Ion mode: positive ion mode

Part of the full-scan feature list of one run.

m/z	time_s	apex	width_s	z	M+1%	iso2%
158.007	535	3.4e1	5	-	-	-
171.997	536	1.3e1	6	-	-	-
155.002	536	1.2e1	4	-	-	-
169.982	537	1.4e1	10	-	-	-
241.883	537	1.1e1	3	-	-	-
102.015	537	8.8e0	4	-	-	-
182.950	537	7.7e0	6	-	-	-
141.963	538	5.0e1	23	-	-	-
143.967	538	1.1e1	5	-	-	-
114.974	539	1.0e1	5	-	-	-
130.972	540	5.5e1	14	-	-	-
110.023	540	3.3e1	20	-	-	-
101.081	541	7.2e0	4	-	-	-
158.006	542	3.1e1	8	-	-	-
143.045	542	9.5e0	4	-	-	-
102.017	543	1.6e1	9	-	-	-
139.991	543	1.8e1	5	-	-	-
169.978	543	1.4e1	5	-	-	-
321.027	543	9.1e0	4	-	-	-
425.115	544	3.3e1	3	-	-	-
117.964	544	1.2e1	5	-	-	-
474.225	544	6.3e1	8	-	-	-
369.152	544	2.3e1	4	-	-	-
121.069	545	6.2e1	9	1	10	-
795.285	545	4.2e1	5	-	-	-
389.173	545	3.9e1	4	-	-	-
147.068	545	1.6e1	4	-	-	-
101.078	545	7.5e0	3	-	-	-
267.120	545	4.8e1	9	-	-	-
486.065	545	3.1e1	8	-	-	-
369.157	546	2.6e1	8	-	-	-
405.197	546	2.2e1	5	-	-	-
159.966	546	1.4e1	7	-	-	-
111.526	546	1.0e1	5	-	-	-
288.286	547	1.4e1	4	-	-	-
154.990	547	1.5e1	7	-	-	-
158.002	548	3.5e1	4	-	-	-
475.227	548	2.4e1	7	-	-	-
147.068	549	1.0e1	5	-	-	-
471.205	549	8.4e0	6	-	-	-
102.096	549	8.1e0	5	-	-	-
139.991	549	2.1e1	4	-	-	-
169.981	549	1.4e1	6	-	-	-
116.981	549	7.1e0	2	-	-	-
419.210	550	3.4e1	5	-	-	-
143.965	550	1.3e1	7	-	-	-
113.021	550	1.1e1	6	-	-	-
144.986	550	1.0e1	5	-	-	-
171.988	552	1.1e1	4	-	-	-
130.969	553	4.7e1	4	-	-	-
141.963	553	4.2e1	18	-	-	-
117.939	553	9.8e0	5	-	-	-
102.022	553	1.9e1	5	-	-	-
241.878	554	1.8e1	8	-	-	-
130.012	555	1.9e1	7	-	-	-
112.970	555	1.3e1	8	-	-	-
111.524	555	1.8e1	6	-	-	-
303.873	555	6.8e0	5	-	-	-
258.881	556	1.2e1	4	-	-	-
156.968	556	1.2e1	2	-	-	-
102.012	557	1.1e1	5	-	-	-
117.963	557	9.1e0	3	-	-	-
115.971	559	2.3e1	26	-	-	-
128.956	559	4.5e1	38	-	-	-
130.016	560	2.0e1	10	-	-	-
139.992	560	1.8e1	8	-	-	-
130.972	561	5.1e1	18	-	-	-
154.994	561	2.0e1	5	-	-	-
113.018	561	9.1e0	16	-	-	-
186.959	562	4.3e1	18	-	-	-
111.525	562	2.0e1	6	-	-	-
111.989	562	1.8e1	11	-	-	-
125.965	562	6.4e0	4	-	-	-
113.968	563	5.2e1	3	-	-	-
184.989	564	1.9e1	5	-	-	-
117.960	564	8.1e0	3	-	-	-
100.019	564	7.1e0	3	-	-	-
112.518	565	1.2e1	3	-	-	-
102.017	565	1.3e1	7	-	-	-
153.975	565	8.1e0	5	-	-	-
113.970	566	5.4e1	28	-	-	-
111.985	566	2.0e1	6	-	-	-
143.958	566	1.6e1	4	-	-	-
117.936	567	6.5e0	6	-	-	-
156.971	568	1.2e1	4	-	-	-
303.868	568	7.1e0	3	-	-	-
112.519	569	1.3e1	3	-	-	-
114.974	570	8.1e0	5	-	-	-
110.023	570	3.4e1	38	-	-	-
169.981	571	1.8e1	5	-	-	-
114.977	572	7.1e0	4	-	-	-
100.019	572	7.1e0	12	-	-	-
101.514	572	6.7e0	4	-	-	-
141.967	573	5.3e1	12	-	-	-
128.955	573	4.2e1	17	-	-	-
111.522	573	1.6e1	5	-	-	-
113.022	573	1.0e1	8	-	-	-
154.990	574	1.8e1	10	-	-	-
112.961	574	1.5e1	7	-	-	-
111.526	576	1.7e1	9	-	-	-
